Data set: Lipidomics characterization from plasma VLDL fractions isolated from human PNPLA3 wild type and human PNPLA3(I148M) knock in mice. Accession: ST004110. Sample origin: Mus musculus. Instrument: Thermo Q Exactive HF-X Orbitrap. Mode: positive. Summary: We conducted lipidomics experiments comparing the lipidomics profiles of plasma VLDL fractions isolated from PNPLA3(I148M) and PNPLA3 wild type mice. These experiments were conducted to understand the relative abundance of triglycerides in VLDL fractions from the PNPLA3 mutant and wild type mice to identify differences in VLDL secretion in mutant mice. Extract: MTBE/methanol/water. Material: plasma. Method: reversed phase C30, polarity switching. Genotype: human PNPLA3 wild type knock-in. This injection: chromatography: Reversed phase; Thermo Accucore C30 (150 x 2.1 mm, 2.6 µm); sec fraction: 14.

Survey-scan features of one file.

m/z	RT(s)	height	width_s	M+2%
713.656	1368	3.2e5	16	-
360.180	1368	3.1e5	4	-
591.566	1368	2.8e5	9	-
235.130	1368	2.6e5	54	-
964.911	1368	2.5e5	170	-
1043.030	1368	2.4e5	193	-
321.265	1368	2.3e5	5	-
384.347	1368	2.3e5	68	-
522.509	1368	2.1e5	9	-
724.515	1368	2.1e5	4	-
213.171	1368	1.9e5	12	-
446.342	1368	1.9e5	10	-
368.316	1368	1.9e5	9	-
261.196	1368	1.9e5	123	-
212.195	1368	1.8e5	9	-
561.572	1368	1.7e5	10	-
253.191	1368	1.4e5	11	-
565.537	1368	1.4e5	12	-
242.125	1368	1.3e5	12	-
493.473	1369	4.1e5	117	-
350.298	1369	3.4e5	241	-
364.342	1369	3.4e5	221	-
1099.093	1369	2.8e5	185	-
701.729	1369	2.2e5	29	-
211.169	1369	2.0e5	6	-
212.176	1369	1.6e5	5	-
291.254	1369	1.6e5	17	-
470.395	1369	1.4e5	7	-
382.316	1369	1.3e5	7	-
533.541	1370	2.6e5	41	-
255.218	1370	2.1e5	34	-
335.978	1370	2.0e5	67	-
771.672	1370	1.8e5	10	-
838.823	1371	4.4e5	5	-
960.896	1371	3.9e5	10	-
339.051	1371	3.5e5	220	-
440.385	1371	1.7e5	12	-
204.124	1371	1.7e5	31	-
524.419	1371	1.3e5	6	-
319.172	1372	4.4e5	277	-
894.849	1372	2.4e5	5	-
210.099	1372	2.0e5	18	-
791.690	1372	2.0e5	26	-
293.172	1372	1.7e5	25	-
745.756	1372	1.3e5	5	-
875.756	1372	2.1e5	29	-
937.005	1372	1.6e5	8	-
374.303	1373	4.4e5	146	-
421.365	1373	1.5e5	16	-
1050.134	1373	1.3e5	7	-
265.091	1374	4.0e5	220	-
829.799	1374	1.4e5	7	-
409.198	1375	2.5e5	151	-
309.130	1375	2.2e5	118	-
430.364	1375	2.0e5	68	-
1021.099	1376	2.7e5	147	-
785.688	1376	2.7e5	147	-
965.037	1376	2.5e5	59	-
266.148	1376	2.1e5	150	-
213.087	1376	2.1e5	66	-
311.183	1376	1.7e5	38	-
240.153	1376	1.5e5	8	-
313.198	1376	1.3e5	12	-
739.704	1377	1.7e5	8	-
407.335	1377	1.7e5	13	-
245.136	1377	1.5e5	6	-
600.469	1377	1.3e5	7	-
269.211	1377	1.2e5	9	-
686.440	1378	1.9e5	14	-
214.217	1378	1.4e5	21	-
229.105	1379	1.7e5	23	-
537.506	1379	1.6e5	12	-
357.152	1379	1.5e5	10	-
447.345	1380	1.5e5	9	-
440.314	1380	1.5e5	12	-
496.385	1380	1.5e5	10	-
339.178	1380	1.3e5	11	-
765.720	1381	1.9e5	47	-
257.114	1381	1.8e5	13	-
325.198	1381	1.7e5	26	-
378.321	1381	1.6e5	12	-
591.565	1381	1.5e5	7	-
293.209	1381	1.4e5	8	-
341.230	1381	1.3e5	25	-
364.305	1381	1.2e5	10	-
967.881	1382	4.2e5	236	-
563.534	1382	1.6e5	19	-
295.151	1382	1.2e5	6	-
414.270	1382	1.2e5	5	-
252.145	1382	1.2e5	6	-
240.145	1383	1.6e5	28	-
354.285	1383	1.4e5	11	-
339.214	1383	1.2e5	9	-
453.398	1384	1.8e5	8	-
263.187	1384	1.5e5	18	-
499.404	1384	1.4e5	16	-
271.176	1384	1.3e5	6	-
302.234	1384	1.1e5	7	-
327.300	1385	1.4e5	10	-
220.106	1386	2.0e5	21	-
278.160	1386	1.8e5	32	-
918.885	1387	3.6e5	9	-
210.085	1387	2.2e5	93	-
743.678	1387	1.9e5	120	-
740.702	1387	1.7e5	8	-
730.659	1387	1.7e5	19	-
213.171	1387	1.5e5	27	-
739.705	1387	1.4e5	5	-
310.112	1387	1.4e5	5	-
350.266	1388	4.0e5	147	-
227.100	1388	3.7e5	148	-
766.717	1388	2.8e5	144	-
533.541	1388	2.0e5	16	-
960.897	1388	1.7e5	7	-
269.136	1388	1.3e5	9	-
283.080	1388	3.7e5	241	-
224.875	1388	1.6e5	11	-
801.495	1388	1.5e5	19	-
341.193	1388	1.3e5	17	-
305.158	1390	1.2e5	6	-
1049.130	1391	2.3e5	146	-
337.160	1391	1.8e5	38	-
255.145	1391	1.6e5	22	-
288.130	1391	1.4e5	16	-
205.075	1391	1.4e5	9	-
207.149	1392	1.8e5	28	-
791.689	1392	1.6e5	30	-
365.155	1392	1.6e5	13	-
944.901	1392	1.6e5	5	-
384.347	1393	1.8e5	28	-
313.996	1393	1.6e5	25	-
321.264	1394	1.6e5	29	-
224.150	1394	1.4e5	10	-
333.188	1394	4.2e5	155	-
420.332	1394	1.7e5	10	-
549.482	1394	1.3e5	9	-
1022.103	1395	2.0e5	48	-
275.146	1395	1.5e5	9	-
339.177	1395	1.5e5	18	-
357.152	1395	1.5e5	23	-
222.171	1395	1.3e5	8	-
453.325	1396	2.1e5	47	-
1155.154	1396	2.1e5	6	-
288.253	1396	1.5e5	25	-
212.159	1396	1.4e5	9	-
302.233	1396	1.3e5	5	-
706.594	1396	1.2e5	6	-
547.289	1397	2.1e5	39	-
283.187	1397	1.9e5	22	-
798.720	1397	1.5e5	21	-
336.202	1397	1.2e5	8	-
740.577	1398	2.4e5	46	-
757.694	1398	1.6e5	39	-
222.135	1398	1.6e5	29	-
322.272	1398	1.2e5	6	-
686.440	1399	2.0e5	46	-
419.315	1399	1.7e5	25	-
212.139	1399	1.4e5	12	-
986.890	1400	3.5e5	147	-
483.272	1400	2.3e5	144	-
1050.135	1400	2.0e5	30	-
311.208	1400	1.7e5	11	-
407.334	1400	1.6e5	16	-
801.494	1400	1.5e5	9	-
674.620	1400	1.5e5	4	-
240.153	1400	1.2e5	5	-
406.293	1401	2.7e5	44	-
918.886	1401	2.1e5	5	-
267.143	1401	1.9e5	77	-
252.181	1401	1.7e5	33	-
211.144	1401	1.6e5	8	-
730.658	1401	1.5e5	10	-
969.890	1401	1.5e5	16	-
429.319	1401	1.3e5	10	-
339.250	1401	1.3e5	5	-
211.097	1401	1.3e5	6	-
859.762	1401	1.3e5	5	-
866.854	1402	4.4e5	6	-
669.629	1402	1.9e5	21	-
477.478	1402	1.7e5	36	-
563.534	1402	1.7e5	6	-
440.314	1402	1.6e5	19	-
281.172	1402	1.3e5	23	-
283.224	1402	3.2e5	149	-
343.224	1402	2.4e5	154	-
262.050	1402	2.4e5	205	-
1077.161	1402	1.5e5	6	-
537.505	1402	1.4e5	4	-
453.398	1402	1.3e5	10	-
373.183	1403	2.1e5	148	-
1100.093	1403	1.5e5	8	-
217.120	1404	1.6e5	37	-
279.157	1404	1.5e5	24	-
365.155	1404	1.4e5	18	-
469.393	1405	1.9e5	21	-
752.521	1406	2.6e5	149	-
321.264	1406	1.7e5	19	-
966.041	1406	1.7e5	14	-
322.223	1406	1.3e5	5	-
577.570	1407	1.5e5	6	-
